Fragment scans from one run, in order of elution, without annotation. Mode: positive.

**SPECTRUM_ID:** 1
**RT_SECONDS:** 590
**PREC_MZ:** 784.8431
m/z (Th)   Relative
292.991    29
313.959    35
320.857    35
330.842    50
355.086    22
355.897    21
359.069    47
380.803    23
388.991    22
430.870    22
437.928    23
452.304    21
457.139    26
496.272    38
506.928    37
515.959    21
521.106    66
526.116    27
585.650    23
589.240    23
597.866    44
598.215    33
623.277    20
660.336    25
683.053    29
685.185    31
698.460    28
701.065    61
702.004    31
739.578    60
765.330    100
765.543    42
766.221    87
766.469    33
767.279    73
768.377    39

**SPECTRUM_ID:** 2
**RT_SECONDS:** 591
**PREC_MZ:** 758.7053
m/z (Th)   Relative
240.959    22
248.147    21
265.959    27
285.116    21
333.207    29
393.178    19
431.983    46
449.492    24
453.053    27
460.960    27
465.053    18
476.961    20
480.224    21
493.220    33
520.163    43
521.105    37
532.241    23
564.222    23
581.084    31
595.340    22
601.084    31
609.026    31
615.449    20
676.273    20
677.131    21
682.212    26
697.334    26
699.331    20
721.224    41
723.275    37
725.427    19
726.929    24
739.338    18
739.561    37
740.278    77
741.449    100

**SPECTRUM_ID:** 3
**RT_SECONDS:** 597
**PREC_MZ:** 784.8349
m/z (Th)   Relative
277.032    20
352.022    29
353.039    21
354.053    18
359.064    24
361.897    23
407.147    19
414.929    24
427.991    26
440.961    19
487.085    25
489.105    20
502.353    21
522.053    21
555.929    20
581.147    18
581.371    19
625.022    21
652.209    28
654.556    24
683.241    44
698.524    38
702.182    19
705.150    22
712.335    27
738.281    18
738.832    28
749.835    27
750.273    27
751.191    30
765.444    50
766.453    100
767.487    65
768.380    56
781.428    30
782.651    24

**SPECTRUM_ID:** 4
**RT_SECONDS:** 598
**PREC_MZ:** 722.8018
m/z (Th)   Relative
221.010    3
265.040    3
291.070    16
334.934    8
353.200    3
387.935    3
425.960    5
579.182    5
617.382    5
661.333    10
663.162    3
704.118    3
704.862    7
705.361    100
706.330    28

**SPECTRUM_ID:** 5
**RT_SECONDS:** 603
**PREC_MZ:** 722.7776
m/z (Th)   Relative
237.022    8
264.991    7
267.990    6
275.199    7
292.059    6
305.053    11
317.085    6
339.147    7
354.022    9
371.081    18
393.022    6
396.994    12
429.116    11
482.397    7
512.272    7
540.303    6
542.553    7
545.321    6
553.084    13
586.303    7
605.209    7
614.084    9
623.084    8
638.480    18
642.337    7
652.365    7
661.321    6
677.232    8
678.318    6
685.335    8
686.609    17
703.210    12
704.275    21
705.330    100
705.689    7
706.346    23

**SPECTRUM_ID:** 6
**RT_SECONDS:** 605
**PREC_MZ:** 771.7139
m/z (Th)   Relative
233.019    47
242.897    16
322.867    27
344.084    16
374.897    17
387.991    28
391.179    23
398.147    19
418.982    17
481.045    17
483.086    17
490.029    20
507.225    35
551.211    44
556.209    16
559.147    17
592.960    16
607.397    17
613.241    22
629.178    24
641.334    15
646.327    18
674.241    25
679.448    17
682.240    24
685.250    88
686.228    17
690.897    19
725.367    16
727.142    36
729.368    27
740.087    17
740.369    29
752.468    55
753.409    100
754.532    38

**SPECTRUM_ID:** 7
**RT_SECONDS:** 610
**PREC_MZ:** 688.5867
m/z (Th)   Relative
210.991    11
242.928    7
253.147    15
281.928    5
355.053    9
360.928    6
375.867    5
378.147    6
390.053    8
390.874    7
393.928    6
395.115    5
397.897    6
408.959    7
472.209    7
484.958    8
503.121    100
504.084    7
515.147    8
531.178    11
549.345    15
597.401    7
605.897    7
610.397    5
627.304    12
634.521    5
639.178    9
654.866    8
657.459    5
668.598    16
669.375    11
669.775    12
670.309    18
670.898    17
671.230    13
671.405    10

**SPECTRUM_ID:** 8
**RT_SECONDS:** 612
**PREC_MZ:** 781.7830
m/z (Th)   Relative
319.086    30
343.084    25
354.991    19
356.803    16
361.018    28
376.084    23
412.053    25
417.210    16
467.961    19
475.866    23
483.039    23
483.806    18
484.122    26
484.939    30
502.224    41
508.778    20
513.155    20
536.991    18
559.366    18
597.397    26
610.620    18
613.139    23
620.053    17
643.335    32
654.300    28
660.299    25
664.024    20
680.461    20
719.155    26
722.375    25
745.454    44
753.209    17
762.281    57
763.410    71
764.329    100
765.391    26

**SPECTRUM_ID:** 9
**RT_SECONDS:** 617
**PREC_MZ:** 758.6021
m/z (Th)   Relative
235.116    41
251.928    29
261.897    26
270.084    23
296.240    22
314.929    24
331.929    50
341.840    25
381.959    23
396.961    63
405.952    66
421.834    28
422.959    46
455.040    31
495.584    30
501.208    31
561.310    42
571.148    27
573.245    24
584.209    22
595.334    29
599.211    27
630.115    23
657.294    52
674.901    28
675.260    60
677.115    22
678.273    25
680.460    23
693.398    25
721.222    40
727.242    36
739.373    89
739.510    46
740.319    100
741.379    45

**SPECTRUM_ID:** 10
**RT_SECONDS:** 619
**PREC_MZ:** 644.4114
m/z (Th)   Relative
218.928    18
224.959    15
266.022    28
291.959    27
300.941    27
303.052    32
309.084    17
315.147    29
342.960    18
355.116    23
359.084    14
359.866    21
363.054    17
365.116    36
373.459    21
409.022    16
459.052    26
460.020    23
474.209    17
484.053    15
495.178    24
500.147    29
556.683    30
559.147    19
562.272    16
567.338    19
583.303    26
584.272    19
602.304    16
612.272    15
625.392    36
626.134    25
626.454    33
627.076    33
627.303    100
628.262    31

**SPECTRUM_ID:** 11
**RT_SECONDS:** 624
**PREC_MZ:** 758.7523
m/z (Th)   Relative
309.033    38
312.948    44
331.866    29
332.150    56
337.023    34
429.147    35
461.212    26
478.243    37
502.334    24
561.123    26
574.478    24
585.022    25
598.523    24
604.303    34
658.334    32
675.240    26
675.635    39
676.211    25
692.178    26
697.179    45
699.054    26
709.272    24
711.207    65
713.304    29
714.186    25
725.349    27
727.264    49
728.490    23
732.897    41
738.991    29
739.653    50
740.179    39
740.559    78
740.681    30
741.450    100
742.368    66

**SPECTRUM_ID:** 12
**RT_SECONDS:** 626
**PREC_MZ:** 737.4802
m/z (Th)   Relative
253.928    20
342.870    25
362.866    18
419.711    25
429.147    21
440.960    20
456.132    19
462.024    40
481.083    41
496.993    33
533.116    17
538.316    37
544.897    18
558.335    32
567.326    38
573.084    18
597.147    17
604.303    20
608.209    16
622.026    17
643.178    16
650.273    26
654.256    26
654.963    28
656.100    22
666.148    18
679.241    20
682.336    23
692.389    44
693.101    19
718.275    42
718.601    17
719.286    100
719.762    29
720.426    91
721.254    23

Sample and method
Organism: Fungi
Instrument: amaZon X
Preparation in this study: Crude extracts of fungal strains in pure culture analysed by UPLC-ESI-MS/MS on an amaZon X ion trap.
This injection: setting: root endosphere isolate; material: crude extract of pure fungal culture; method: UPLC-ESI-MS/MS, amaZon X
Dataset: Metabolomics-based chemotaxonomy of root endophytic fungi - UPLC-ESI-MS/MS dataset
